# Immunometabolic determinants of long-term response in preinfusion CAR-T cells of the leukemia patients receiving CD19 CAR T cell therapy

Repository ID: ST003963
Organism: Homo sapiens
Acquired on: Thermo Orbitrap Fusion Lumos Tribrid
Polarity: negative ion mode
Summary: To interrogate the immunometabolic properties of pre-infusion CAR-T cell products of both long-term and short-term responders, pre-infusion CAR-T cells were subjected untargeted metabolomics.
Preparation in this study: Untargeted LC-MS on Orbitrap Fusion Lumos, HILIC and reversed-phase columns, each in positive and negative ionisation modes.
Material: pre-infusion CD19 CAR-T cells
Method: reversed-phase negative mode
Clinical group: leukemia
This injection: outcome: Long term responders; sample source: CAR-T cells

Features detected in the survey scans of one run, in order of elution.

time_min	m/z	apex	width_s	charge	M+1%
0.92	971.320	6.2e5	4	-	-
0.92	835.844	5.6e5	3	-	-
0.92	264.935	5.5e5	4	-	-
0.92	1175.283	5.3e5	3	-	-
0.92	801.852	5.1e5	3	-	-
0.92	1073.301	4.9e5	4	-	-
0.92	606.873	4.8e5	4	-	-
0.92	1031.820	4.7e5	3	-	-
0.92	201.073	4.6e5	4	-	-
0.92	691.883	4.1e5	4	-	-
0.92	706.854	3.7e5	4	-	-
0.92	630.882	3.5e5	3	-	-
0.92	1175.780	3.4e5	3	-	-
0.93	202.090	8.4e6	3	-	-
0.93	254.927	7.8e6	2	-	-
0.93	322.914	7.2e6	2	-	-
0.93	390.902	6.8e6	2	-	-
0.93	458.890	6.8e6	2	-	-
0.93	202.061	6.0e6	4	-	-
0.93	202.093	4.8e6	3	-	-
0.93	202.100	2.7e6	2	-	-
0.93	232.945	1.9e6	2	-	-
0.93	201.682	1.9e6	2	-	-
0.93	202.473	1.8e6	3	3	29
0.93	714.845	1.8e6	2	-	-
0.93	782.832	1.1e6	2	-	-
0.93	808.313	9.6e5	5	-	-
0.93	918.806	5.5e5	2	-	-
0.93	201.071	4.4e5	3	-	-
0.93	821.844	4.3e5	2	-	-
0.93	688.835	3.7e5	3	-	-
0.93	986.794	3.4e5	2	-	-
0.94	164.957	5.9e6	2	-	-
0.94	306.920	5.1e6	3	-	-
0.94	510.882	4.3e6	2	-	-
0.94	442.895	4.1e6	2	-	-
0.94	238.932	3.9e6	3	-	-
0.94	374.907	3.7e6	3	-	-
0.94	578.870	3.5e6	2	-	-
0.94	244.898	2.7e6	2	-	-
0.94	102.957	2.6e6	2	-	-
0.94	646.858	2.1e6	2	-	-
0.94	512.880	1.2e6	3	-	-
0.94	104.954	8.9e5	3	-	-
0.94	186.939	8.8e5	2	-	-
0.94	201.352	5.6e5	3	-	-
0.96	237.092	2.4e6	4	1	8
0.96	278.830	1.1e6	2	-	-
0.96	276.833	9.4e5	2	-	-
0.96	220.871	5.8e5	2	-	-
0.97	268.801	3.2e6	3	-	-
0.97	266.804	2.0e6	2	-	-
0.97	270.798	2.0e6	2	-	-
0.97	234.869	1.7e6	3	-	-
0.97	410.742	1.4e6	2	-	-
0.97	352.784	1.2e6	3	-	-
0.97	468.701	1.1e6	2	-	-
0.97	292.828	1.1e6	3	-	-
0.97	236.866	1.0e6	3	-	-
0.97	294.825	9.0e5	3	-	-
0.97	295.051	8.6e5	3	-	-
0.97	350.787	8.6e5	3	-	-
0.97	408.745	8.5e5	3	-	-
0.97	412.740	8.4e5	2	-	-
0.97	470.698	8.2e5	3	-	-
0.97	526.660	8.1e5	2	-	-
0.97	528.657	8.0e5	2	-	-
0.97	326.760	7.7e5	2	-	-
0.97	272.796	6.3e5	2	-	-
0.97	444.675	6.1e5	2	-	-
0.97	502.633	5.8e5	2	-	-
0.97	354.781	5.7e5	2	-	-
0.97	466.704	4.9e5	2	-	-
0.97	384.719	4.4e5	2	-	-
0.97	500.636	4.1e5	2	-	-
0.97	442.678	4.1e5	2	-	-
0.97	386.716	4.1e5	2	-	-
0.97	324.763	3.9e5	2	-	-
0.97	532.698	3.8e5	3	-	-
0.97	530.654	3.6e5	2	-	-
0.97	297.047	3.3e5	3	-	-
0.98	270.846	1.7e6	3	-	-
0.98	330.802	1.3e6	2	-	-
0.98	328.805	1.1e6	2	-	-
0.98	210.842	1.0e6	2	-	-
0.98	388.761	9.7e5	2	-	-
0.98	208.845	7.2e5	2	-	-
0.98	472.743	7.1e5	2	-	-
0.98	332.799	7.1e5	2	-	-
0.98	412.787	5.7e5	3	-	-
0.98	390.758	5.6e5	2	-	-
0.98	414.784	5.6e5	3	-	-
0.98	354.828	5.4e5	3	-	-
0.98	450.761	5.3e5	2	-	-
0.98	530.702	5.2e5	3	-	-
0.98	448.764	5.2e5	2	-	-
0.98	328.757	5.1e5	2	-	-
0.98	386.764	5.1e5	2	-	-
0.98	470.746	4.8e5	2	-	-
0.98	212.840	4.8e5	2	-	-
